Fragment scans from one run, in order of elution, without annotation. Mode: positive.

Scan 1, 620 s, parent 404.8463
BEGIN PEAKS
135.0977 85
149.0776 140
170.9878 176
173.0404 89
175.1023 74
187.0829 54
198.9746 795
199.9692 70
200.9565 271
201.9641 52
205.1146 86
211.0199 207
212.0729 61
213.0355 279
217.1849 150
238.9956 160
240.9841 81
264.9681 49
266.9552 85
269.0037 53
281.0129 185
289.0859 51
291.0479 169
292.9467 123
321.0622 90
331.0483 107
345.0914 53
347.0812 137
375.1279 999
376.1980 109
377.1252 427
378.1880 104
385.1067 925
386.1078 212
387.1048 699
387.8233 49
END PEAKS

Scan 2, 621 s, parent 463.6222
BEGIN PEAKS
198.9842 29
375.0873 28
377.1095 25
385.1329 36
387.0616 29
403.0965 999
404.0981 203
405.0954 227
END PEAKS

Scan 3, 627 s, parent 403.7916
BEGIN PEAKS
135.1391 48
149.1370 106
159.0721 30
161.1164 28
171.0628 66
173.1270 79
185.1002 46
187.0917 24
191.1324 49
199.0189 549
200.0460 78
201.0069 175
205.1242 47
211.0447 208
212.9966 118
214.9431 24
217.1218 70
236.9682 32
239.0441 131
241.0286 136
243.0910 25
265.0307 24
267.0322 83
269.0400 27
281.0334 173
283.0447 52
347.0900 67
348.0771 25
349.0554 28
357.1222 28
375.1384 999
376.1502 165
377.1087 282
385.1076 667
386.0903 97
387.1059 228
END PEAKS

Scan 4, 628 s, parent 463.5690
BEGIN PEAKS
310.9892 35
322.9993 62
324.0233 32
324.9809 73
325.9387 53
326.9633 58
328.9487 52
330.8126 40
331.7863 37
362.9903 29
375.0776 40
377.1432 35
378.0180 36
379.0027 45
381.0346 34
385.0819 36
386.1025 34
387.0230 36
388.0927 35
403.1332 999
404.1014 261
405.0224 115
406.0029 98
406.9925 71
408.0479 31
417.0359 55
419.0236 39
429.0134 32
430.0641 36
434.1028 43
434.9846 60
443.0901 60
444.0449 138
445.0655 243
446.1127 65
447.0157 70
END PEAKS

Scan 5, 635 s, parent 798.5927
BEGIN PEAKS
299.9966 43
342.1461 43
343.0046 45
355.0623 159
355.9878 56
369.0878 83
383.0881 64
384.0538 40
389.0648 35
391.0498 37
393.0907 213
393.9946 47
398.1067 36
406.1382 48
408.0631 204
409.0573 72
411.0789 48
424.0915 69
425.1547 69
426.1021 739
427.1303 769
428.1374 189
590.0854 38
628.2306 59
646.1237 106
647.1805 38
688.1287 50
714.3234 36
762.2820 126
763.2192 53
778.2977 117
779.3347 60
780.2903 999
781.1733 279
781.3589 79
782.3073 63
END PEAKS

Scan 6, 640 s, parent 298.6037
BEGIN PEAKS
139.0526 320
141.1159 272
161.0842 425
185.9548 71
187.0360 943
199.0810 527
202.0208 110
250.9589 222
251.8968 367
257.0512 188
265.0535 110
267.0207 162
270.3094 999
273.9261 120
278.2409 183
279.3011 688
280.2053 694
281.0658 428
END PEAKS

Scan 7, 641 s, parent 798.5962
BEGIN PEAKS
262.1035 160
391.0869 361
395.1304 205
405.1202 170
416.1103 187
426.0719 368
427.1191 395
441.0851 209
457.9744 165
459.0771 467
460.1192 281
461.0859 999
517.2874 129
518.0291 423
519.0479 270
590.9843 223
596.2229 208
597.2192 153
601.1934 203
601.3777 273
639.2336 373
717.2934 295
719.2972 302
735.8962 131
736.2114 616
737.2589 535
738.2538 267
739.2495 242
740.1866 211
741.1533 136
778.4253 419
779.3299 278
780.4630 536
781.2006 277
782.2036 169
796.6053 215
END PEAKS

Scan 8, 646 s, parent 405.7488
BEGIN PEAKS
119.1113 24
133.1064 37
145.0815 26
159.1134 33
171.0746 42
189.1661 35
198.9870 447
199.9724 62
201.0427 231
207.1324 27
211.0757 34
212.9637 288
214.0216 27
215.0186 114
225.0270 51
237.0105 25
238.9855 31
255.0672 23
267.0396 180
269.0594 37
281.0596 275
282.1143 27
283.0479 58
292.9308 30
295.0715 26
321.0803 63
331.0936 52
333.0659 94
348.9849 29
359.1259 100
361.1576 49
377.1690 110
378.0424 43
387.0920 999
388.1022 290
389.1084 373
END PEAKS

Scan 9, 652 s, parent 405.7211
BEGIN PEAKS
119.1596 27
133.1171 27
147.1325 28
171.0291 38
177.1583 131
185.0092 25
187.1250 25
198.9880 427
199.9865 41
200.9845 164
201.2224 27
211.0145 57
213.0061 199
215.0271 54
227.0503 32
238.9994 48
241.0461 35
265.0174 48
267.0266 119
269.0258 46
279.0673 36
281.0927 231
282.0631 66
283.0878 73
293.0463 55
319.0298 31
321.0802 37
333.1033 62
349.0745 27
359.1553 34
361.1473 209
377.1458 55
379.1703 124
387.1227 889
388.1090 168
389.1330 999
END PEAKS

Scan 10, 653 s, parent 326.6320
BEGIN PEAKS
186.2182 999
187.2283 105
END PEAKS

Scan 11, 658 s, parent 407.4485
BEGIN PEAKS
177.1676 122
178.1711 26
199.0210 56
201.0191 36
211.0342 45
212.9965 34
221.1952 21
265.0294 24
361.1451 244
362.1508 54
363.1292 108
379.1558 208
380.1328 45
389.1388 999
390.1322 280
391.1184 215
END PEAKS

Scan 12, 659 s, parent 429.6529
BEGIN PEAKS
203.1469 70
220.9118 999
221.8974 100
222.9635 287
231.1575 95
273.2363 32
290.0219 74
291.8344 36
309.3031 26
316.8661 126
321.2719 35
396.2711 32
401.1798 73
402.3655 94
403.2634 51
410.2719 45
411.1775 38
412.7722 81
414.2386 38
END PEAKS

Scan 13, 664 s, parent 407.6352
BEGIN PEAKS
163.1870 28
177.1697 123
199.0292 81
200.9685 27
211.0757 37
213.0464 27
293.0536 26
361.1451 168
362.1614 46
363.1741 39
379.1794 171
380.2200 38
388.1707 41
389.1423 999
390.1304 202
391.1336 218
END PEAKS

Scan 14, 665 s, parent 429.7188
BEGIN PEAKS
197.0947 41
220.9523 267
221.9945 25
222.9273 93
247.0844 47
248.0789 32
268.0764 35
309.2903 54
311.2858 999
312.2920 301
325.3669 71
392.3093 33
393.2987 21
395.3010 21
398.0972 39
401.1955 23
410.2756 151
411.2701 95
412.3270 62
413.2872 55
END PEAKS

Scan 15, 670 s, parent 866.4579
BEGIN PEAKS
375.0417 95
377.0514 207
387.0036 94
391.9979 268
402.0623 102
403.0582 332
404.0806 117
441.0720 170
442.0621 121
443.0615 163
458.0855 405
459.0432 747
460.0710 512
461.0903 999
462.0763 269
463.1311 133
531.7621 102
532.3311 228
597.0631 130
657.9956 137
660.0925 90
697.0634 211
698.0566 92
710.1575 95
726.0912 270
727.0847 178
728.1268 548
729.1469 164
780.1221 99
803.3406 141
822.1405 88
845.3846 90
846.0969 125
847.1821 149
848.2320 258
849.2129 99
END PEAKS

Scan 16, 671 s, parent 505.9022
BEGIN PEAKS
319.9277 41
322.0090 96
349.1163 36
392.0260 160
393.1499 50
403.1270 122
404.0760 34
416.0095 84
418.0685 47
439.9945 33
442.1143 53
458.0765 624
459.0912 249
459.7084 35
460.0899 999
461.0703 300
463.0703 255
464.0951 58
465.0561 97
481.0525 114
481.5549 60
482.0382 124
482.5381 107
482.9813 103
483.4776 82
483.8280 69
484.5184 138
484.7790 42
485.1798 100
486.2441 109
486.6575 73
487.0819 52
487.5815 40
488.2147 75
488.9702 51
491.8040 33
END PEAKS

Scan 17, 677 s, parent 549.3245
BEGIN PEAKS
254.1483 23
322.9385 118
323.9985 30
324.9345 117
335.6786 24
338.3667 27
340.9370 32
342.9509 22
345.0479 28
350.9052 45
377.0351 24
391.9755 53
408.3047 23
417.9498 27
444.0853 26
460.0348 358
461.0335 999
462.0216 268
463.0336 512
479.2566 26
480.1244 96
481.3650 75
481.8530 50
482.2060 27
482.5153 38
483.1123 80
483.5565 48
484.0547 24
487.1231 28
488.1259 23
490.1186 26
531.7440 40
531.9474 40
532.1696 25
532.8043 25
534.4701 25
END PEAKS

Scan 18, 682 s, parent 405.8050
BEGIN PEAKS
121.1241 21
163.1190 24
177.1435 48
189.1703 92
191.1625 41
198.9735 317
200.9944 46
212.9998 44
227.0491 34
241.0574 45
267.0576 35
279.0118 26
281.0673 30
293.0474 58
321.0770 115
333.1076 24
361.1506 35
371.1566 22
377.2393 23
379.1449 26
387.1377 160
388.1382 37
389.1262 999
END PEAKS

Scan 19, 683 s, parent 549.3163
BEGIN PEAKS
322.8994 55
344.1738 36
377.9223 41
392.0848 49
393.1622 56
405.1286 45
427.0596 34
442.0432 142
443.0769 78
443.9952 81
445.1680 51
446.3069 35
460.0564 999
461.0091 736
462.0264 472
463.0475 185
465.9984 40
467.0948 65
468.0499 104
478.0602 43
480.1596 35
481.5195 36
484.2903 44
484.6815 41
487.1800 43
490.2654 35
502.0344 36
504.1816 37
507.8665 51
529.4828 41
529.9146 112
530.4548 35
530.7698 78
531.0989 86
531.7092 45
533.1092 64
END PEAKS

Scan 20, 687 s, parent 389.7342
BEGIN PEAKS
119.1138 67
121.1376 55
133.1173 32
135.1452 102
147.1825 49
163.2004 97
177.1508 306
178.0757 28
184.9342 26
189.1124 381
191.1640 78
198.9963 999
199.9822 149
201.0150 339
203.1975 75
212.9348 49
214.9805 45
225.0160 135
226.9949 41
241.0146 100
243.0555 46
255.0039 43
279.0495 110
281.0190 32
293.0367 230
294.0919 57
295.0297 98
307.0660 28
318.9908 56
321.0167 32
333.1320 82
334.0699 40
335.0355 29
347.9594 29
371.0653 121
372.1373 42
END PEAKS

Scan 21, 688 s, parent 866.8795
BEGIN PEAKS
322.0706 41
376.0192 46
377.1365 52
388.0226 82
389.0304 92
416.9539 70
425.9737 48
427.0090 180
429.1069 68
441.0353 64
442.0494 189
443.1173 149
444.0636 54
458.0733 52
459.0095 116
460.0332 870
461.0630 947
462.0609 202
462.9918 50
479.0208 42
498.0658 47
532.3298 46
649.1158 45
657.9940 75
710.9282 42
714.1447 47
716.1142 81
756.1073 93
780.2540 47
808.2468 68
830.1633 71
846.3188 117
847.6700 50
848.2166 999
849.2219 400
850.1912 269
END PEAKS

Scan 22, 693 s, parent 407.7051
BEGIN PEAKS
163.1285 33
177.1992 49
189.1815 42
191.1802 29
199.0222 120
200.9810 95
293.0578 40
295.0936 21
321.0907 132
322.0860 23
323.0736 37
361.1512 30
371.1783 20
389.1567 999
390.1281 254
391.1387 264
END PEAKS

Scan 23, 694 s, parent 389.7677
BEGIN PEAKS
119.1323 68
121.1486 79
135.0636 70
147.1166 63
163.1334 138
171.0436 35
177.1726 376
178.1802 44
189.1281 290
190.1783 48
191.1582 91
192.1757 35
197.0250 68
198.9936 999
199.9919 119
200.9794 368
203.1976 94
212.9937 87
224.9981 89
227.0455 45
239.0259 55
241.0195 104
265.0864 37
279.0190 138
281.0084 36
293.0535 238
295.0549 94
306.9785 60
319.0820 60
321.1339 40
331.0815 49
333.0668 121
334.0765 43
361.2243 51
371.1368 117
372.2674 177
END PEAKS

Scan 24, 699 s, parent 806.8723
BEGIN PEAKS
266.1076 102
267.1731 32
284.1309 79
384.1389 778
385.1329 174
386.1794 32
402.1571 62
545.1904 320
546.2134 102
563.1934 22
645.2507 999
646.2341 306
647.3271 48
END PEAKS

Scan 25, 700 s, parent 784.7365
BEGIN PEAKS
234.1028 91
244.1266 498
245.1036 95
262.1030 999
263.1143 131
280.0833 40
362.1443 119
363.1725 27
441.2602 31
495.0878 34
523.2051 258
524.1817 52
540.9635 126
541.1641 96
541.6882 31
542.1597 31
622.9141 36
624.2695 47
756.3176 150
757.2716 33
END PEAKS

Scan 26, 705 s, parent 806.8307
BEGIN PEAKS
266.1065 127
284.1060 46
384.1754 836
385.1708 206
386.1343 32
402.1798 60
545.1560 410
546.2498 96
645.2224 999
646.2183 294
647.2577 68
END PEAKS

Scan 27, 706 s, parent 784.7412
BEGIN PEAKS
234.1434 134
235.0551 38
244.1461 500
245.1003 99
262.1062 999
263.1139 130
280.0455 43
362.1270 119
363.1133 40
441.2746 33
495.2826 71
523.2083 333
524.2206 52
540.7463 65
541.1285 145
542.0511 73
543.1162 23
623.2573 125
624.2673 61
656.1750 44
657.3970 38
756.3295 109
757.3651 57
766.3672 26
END PEAKS

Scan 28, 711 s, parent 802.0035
BEGIN PEAKS
783.6840 24
784.3239 999
785.2971 450
END PEAKS

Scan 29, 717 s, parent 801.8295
BEGIN PEAKS
784.3356 999
785.2756 255
END PEAKS

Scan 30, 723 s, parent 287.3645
BEGIN PEAKS
119.1199 34
121.1387 71
135.1481 95
137.1202 39
145.0724 23
147.1088 75
149.1136 59
151.1418 25
157.1176 41
159.1154 75
161.1304 245
162.1004 31
163.0978 75
171.1668 26
173.1640 85
175.1303 615
176.1139 38
177.1121 26
185.1791 40
187.1532 42
189.1084 158
191.1277 23
199.1278 113
203.1623 329
204.1353 46
213.1434 146
214.2201 22
217.1065 65
227.1620 53
229.1684 39
231.1175 76
243.1503 41
245.1085 35
259.2413 45
269.1941 999
270.1790 178
END PEAKS

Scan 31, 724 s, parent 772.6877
BEGIN PEAKS
232.1153 36
238.0547 22
250.1051 25
266.0790 143
267.0491 29
284.0504 30
350.1873 358
351.2076 65
384.1470 784
385.1692 145
386.0579 22
402.0989 27
435.3041 60
453.2811 29
511.2285 323
512.1907 83
545.1923 130
546.1955 43
611.2477 999
612.2534 257
613.1946 31
645.2233 500
646.2126 110
647.2482 27
693.4942 32
706.7435 24
724.3817 24
729.4199 28
754.2803 20
755.2643 25
END PEAKS

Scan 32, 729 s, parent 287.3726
BEGIN PEAKS
109.0748 32
119.1151 41
121.0810 60
123.1654 178
133.0738 29
135.1122 64
137.1645 31
147.0878 99
149.1150 69
157.1055 23
159.1213 72
161.0983 212
163.1349 94
171.1246 49
173.1120 45
175.1009 409
176.0620 26
185.0622 28
189.0931 143
191.1181 29
199.1263 83
201.1380 40
203.1289 284
204.1147 38
213.1228 138
217.1192 43
227.2093 49
229.2093 42
231.1531 60
241.2000 28
243.2057 32
245.1454 41
259.2382 42
268.1561 25
269.2112 999
270.1748 142
END PEAKS

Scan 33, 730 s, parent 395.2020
BEGIN PEAKS
159.1158 52
183.1807 52
197.0901 62
201.1205 44
209.0930 78
211.1588 61
213.2236 44
215.1287 51
223.0985 47
227.1458 66
241.1685 98
251.0987 308
252.0507 61
253.2106 77
267.1217 70
269.1589 268
270.2192 51
271.2139 149
272.2312 47
279.2234 45
283.1842 76
293.1894 413
294.2001 47
297.1753 65
307.1659 244
308.2630 77
311.1926 999
312.1806 232
323.2938 63
325.1967 105
326.2704 60
367.2926 48
375.2466 267
376.3240 69
377.2997 935
378.3188 259
END PEAKS

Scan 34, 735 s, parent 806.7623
BEGIN PEAKS
266.0969 124
267.1573 32
284.1238 36
384.1478 768
385.1633 222
386.1364 31
402.1584 62
545.1762 364
546.1747 132
547.2531 28
645.2650 999
646.2350 276
647.3231 29
787.4308 22
END PEAKS

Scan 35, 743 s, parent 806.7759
BEGIN PEAKS
266.1041 132
284.1579 45
384.1461 878
385.1537 181
386.1194 38
402.1906 46
545.1967 350
546.2039 134
547.2029 24
645.2177 999
646.2267 314
647.2783 51
724.4409 33
END PEAKS

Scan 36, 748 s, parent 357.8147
BEGIN PEAKS
123.1585 42
135.1549 21
151.0922 39
163.0220 72
165.0308 999
165.9880 80
166.1288 31
179.0799 245
191.0617 35
205.1923 33
207.0743 31
221.1394 31
233.0534 25
239.1856 69
240.9231 42
247.1930 114
257.1299 32
275.1477 29
275.9284 32
278.1469 26
287.0731 25
288.9308 29
301.1014 24
302.1469 25
313.2563 314
339.1876 149
340.1486 66
END PEAKS

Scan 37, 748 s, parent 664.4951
BEGIN PEAKS
224.1132 22
236.0793 24
278.0954 32
311.2281 60
328.0410 23
330.0538 20
332.1357 135
333.0957 73
334.1185 999
335.1323 332
336.1443 72
543.3834 80
544.2709 27
550.1995 24
551.1802 31
552.2322 25
589.8610 22
590.1536 32
591.1630 52
607.3278 26
645.2088 22
646.2518 26
646.8686 21
647.2938 23
END PEAKS

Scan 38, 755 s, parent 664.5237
BEGIN PEAKS
311.2043 158
334.1230 984
335.1488 248
336.1668 189
456.3781 162
479.0800 165
481.2540 228
489.4451 137
495.2290 130
543.4296 777
544.3907 246
550.2874 161
551.3068 485
552.2142 261
589.4552 134
599.2117 151
603.4199 172
607.2682 763
608.2761 428
608.9739 122
610.9983 160
617.2960 138
619.2974 121
627.0333 526
628.0878 204
629.0436 335
630.2687 143
644.4937 177
645.2213 241
645.3823 146
646.3383 270
647.0692 167
647.3868 246
650.1460 148
653.1472 125
662.4092 999
END PEAKS

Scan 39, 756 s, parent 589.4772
BEGIN PEAKS
177.0634 110
291.1717 67
303.8344 70
334.0968 79
339.2269 87
393.1933 311
422.7570 94
427.3498 69
449.0298 69
471.3596 73
489.1711 110
520.8992 88
527.3462 130
542.4544 76
544.2388 79
545.3337 69
546.3623 65
547.0185 368
549.1362 105
553.3005 353
554.2938 108
556.9807 73
559.3308 84
567.2312 71
569.1833 78
569.4224 75
570.3947 999
571.0505 483
571.4083 338
571.6366 91
572.3163 335
573.2772 110
578.3192 136
580.7789 105
586.0001 70
587.3623 138
END PEAKS

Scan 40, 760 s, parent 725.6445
BEGIN PEAKS
235.0938 24
251.2268 51
277.1969 51
341.2865 22
350.3033 26
377.2999 44
387.2968 21
393.2221 42
395.2918 38
399.2708 35
405.2654 146
417.3080 165
418.1943 36
423.2814 123
424.2547 33
435.2874 999
436.2812 268
453.2606 622
454.0113 41
454.2829 122
677.2725 34
688.4126 21
689.1592 34
689.4869 30
690.4781 30
695.3713 106
696.1455 26
696.4384 39
706.3524 34
707.4028 129
708.1685 63
END PEAKS

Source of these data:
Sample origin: Fungi
Acquired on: amaZon X
Preparation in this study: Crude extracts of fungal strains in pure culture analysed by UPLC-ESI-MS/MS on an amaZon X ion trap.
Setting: root endosphere isolate
Material: crude extract of pure fungal culture
Method: UPLC-ESI-MS/MS, amaZon X
Data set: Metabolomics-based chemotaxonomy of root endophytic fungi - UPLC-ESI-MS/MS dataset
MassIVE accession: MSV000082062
